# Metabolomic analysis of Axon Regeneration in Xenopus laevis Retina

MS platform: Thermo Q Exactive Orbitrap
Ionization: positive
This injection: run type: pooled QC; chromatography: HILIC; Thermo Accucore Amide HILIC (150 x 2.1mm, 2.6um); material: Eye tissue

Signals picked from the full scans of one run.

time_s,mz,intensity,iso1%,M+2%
147,296.242,4.1e5,-,-
147,273.167,3.8e5,-,-
147,206.082,3.5e5,-,-
147,217.104,3.0e5,-,-
147,305.156,2.7e5,-,-
147,261.130,2.6e5,-,-
147,91.054,2.1e5,-,-
147,279.084,2.0e5,-,-
147,393.285,1.5e5,-,-
147,349.182,1.5e5,-,-
147,119.085,1.3e5,-,-
147,203.175,1.2e5,-,-
147,174.185,9.5e4,-,-
147,173.078,9.3e4,-,-
147,326.157,8.7e4,-,-
147,364.341,8.2e4,-,-
147,602.236,7.8e4,-,-
147,430.375,6.7e4,-,-
147,564.888,5.3e4,-,-
147,554.904,5.1e4,-,-
147,271.151,5.0e4,-,-
147,300.317,4.4e4,-,-
147,403.081,4.1e4,-,-
147,178.122,4.0e4,-,-
147,462.348,4.0e4,-,-
147,197.209,3.8e4,-,-
147,153.102,3.5e4,-,-
148,390.240,4.1e4,-,-
148,127.086,4.0e4,-,-
148,152.128,3.9e4,-,-
148,323.298,3.9e4,-,-
148,351.329,3.8e4,-,-
148,325.118,3.8e4,-,-
149,224.149,4.0e4,-,-
150,546.399,5.6e4,-,-
151,297.246,6.3e4,-,-
151,578.904,5.5e4,-,-
153,99.056,9.2e4,-,-
153,174.149,4.8e4,-,-
153,103.131,4.7e4,-,-
154,457.293,4.2e4,-,-
154,252.019,4.2e4,-,-
155,206.102,1.4e5,-,-
155,207.075,1.4e5,-,-
155,708.510,1.2e5,-,-
155,367.283,1.2e5,-,-
155,394.352,9.7e4,-,-
155,134.079,9.4e4,-,-
155,354.188,7.7e4,-,-
155,75.094,6.9e4,-,-
155,241.183,6.7e4,-,-
155,299.269,6.4e4,-,-
155,338.166,5.9e4,-,-
155,183.193,5.6e4,-,-
155,182.054,5.0e4,-,-
155,125.071,4.5e4,-,-
155,90.055,4.4e4,-,-
155,502.372,4.2e4,-,-
156,308.242,4.7e5,16,-
156,460.268,4.4e5,32,-
156,250.201,4.3e5,16,-
156,322.294,2.7e5,-,-
156,350.326,2.6e5,-,-
156,284.324,2.5e5,-,-
156,336.310,2.4e5,-,-
156,224.185,1.8e5,-,-
156,511.084,1.1e5,-,-
156,312.216,1.1e5,-,-
156,278.232,9.3e4,-,-
156,81.044,7.9e4,-,-
156,336.243,7.1e4,-,-
156,460.253,6.7e4,-,-
156,205.143,6.7e4,-,-
156,128.107,6.0e4,-,-
156,378.357,6.0e4,-,-
156,226.164,5.5e4,-,-
156,740.462,5.0e4,-,-
156,153.102,4.8e4,-,-
156,208.154,4.4e4,-,-
156,448.362,3.8e4,-,-
158,300.289,4.2e5,25,-
158,277.077,4.1e5,16,16
158,336.236,4.1e5,-,-
158,599.389,3.7e5,40,-
158,354.408,3.2e5,23,-
158,193.133,2.4e5,-,-
158,557.178,2.3e5,-,-
158,148.096,2.2e5,-,-
158,295.088,1.8e5,-,-
158,159.113,1.6e5,-,-
158,495.089,1.3e5,-,-
158,291.216,1.0e5,-,-
158,207.159,6.7e4,-,-
158,87.056,4.6e4,-,-
158,180.174,4.5e4,-,-
159,88.112,5.8e5,-,-
159,270.315,4.6e5,21,-
159,326.377,4.5e5,-,-
159,105.111,4.2e5,-,-
159,374.341,2.6e5,-,-
159,594.296,2.3e5,29,-
159,360.237,2.3e5,-,-
159,167.092,2.0e5,-,-
159,330.315,2.0e5,-,-
159,166.072,1.9e5,-,-
159,576.431,1.6e5,-,-
159,119.118,1.6e5,-,-
159,342.263,1.4e5,-,-
159,414.335,1.3e5,-,-
159,167.154,1.2e5,-,-
159,92.946,1.0e5,-,-
159,350.166,9.8e4,-,-
159,489.360,9.1e4,-,-
159,319.282,8.9e4,-,-
159,355.124,8.7e4,-,-
159,321.292,8.5e4,-,-
159,113.071,6.2e4,-,-
159,367.294,6.1e4,-,-
159,362.247,5.9e4,-,-
159,200.164,5.7e4,-,-
159,149.117,5.3e4,-,-
162,98.097,4.8e4,-,-
163,296.294,1.9e5,-,-
163,327.133,1.4e5,-,-
163,108.068,1.1e5,-,-
163,365.156,9.0e4,-,-
163,186.185,8.9e4,-,-
163,709.513,8.4e4,-,-
163,342.336,8.0e4,-,-
163,200.996,7.9e4,-,-
163,254.195,6.4e4,-,-
163,158.117,5.7e4,-,-
164,864.552,5.6e5,58,-
164,340.393,4.4e5,-,-
164,374.261,1.9e5,-,-
164,349.329,1.7e5,-,-
164,252.144,1.5e5,-,-
164,368.351,9.4e4,-,-
164,190.107,8.6e4,-,-
164,372.242,7.6e4,-,-
164,317.324,6.2e4,-,-
164,841.551,5.4e4,-,-
165,137.043,2.0e5,-,-
165,116.071,6.2e4,-,-
167,866.568,3.4e5,-,-
167,389.256,1.2e5,-,-
167,562.416,7.3e4,-,-
167,375.344,6.1e4,-,-
168,774.542,2.7e5,55,-
168,285.327,1.9e5,-,-
168,242.284,1.8e5,-,-
168,432.237,1.7e5,-,-
168,284.338,1.7e5,-,-
168,810.505,1.4e5,71,-
168,91.054,1.3e5,-,-
168,200.054,1.2e5,-,-
168,368.288,8.4e4,-,-
168,144.102,8.2e4,-,-
168,841.555,8.0e4,-,-
168,141.113,7.8e4,-,-
168,93.170,7.3e4,-,-
168,93.057,6.4e4,-,-
168,318.218,5.9e4,-,-
168,287.340,5.8e4,-,-
169,348.325,5.4e5,-,-
169,282.315,4.5e5,-,-
169,282.190,3.9e5,-,-
169,330.199,2.3e5,-,-
169,270.278,2.1e5,-,-
169,338.260,1.6e5,-,-
169,220.205,1.4e5,-,-
169,776.558,1.4e5,45,-
169,341.396,1.4e5,-,-
169,315.308,1.3e5,-,-
169,360.289,9.4e4,-,-
169,784.489,9.2e4,-,-
169,384.346,6.3e4,-,-
169,342.372,5.1e4,-,-
169,157.133,4.8e4,-,-
170,138.043,5.4e5,-,-
170,748.526,3.3e5,49,-
170,388.241,3.3e5,-,-
170,273.084,3.3e5,-,-
170,318.278,2.9e5,-,-
170,316.320,2.6e5,-,-
170,620.435,2.6e5,-,-
170,319.295,2.3e5,-,-
170,812.521,2.1e5,49,-
170,867.571,2.0e5,35,-
170,814.537,1.7e5,44,-
170,175.001,1.7e5,-,-
170,376.356,1.4e5,-,-
170,155.069,1.3e5,-,-
170,79.042,1.3e5,-,-
170,528.328,1.2e5,-,-
170,786.506,1.1e5,-,-
170,789.524,9.4e4,-,-
170,752.515,9.3e4,-,-
170,440.267,8.8e4,-,-
170,138.091,8.5e4,-,-
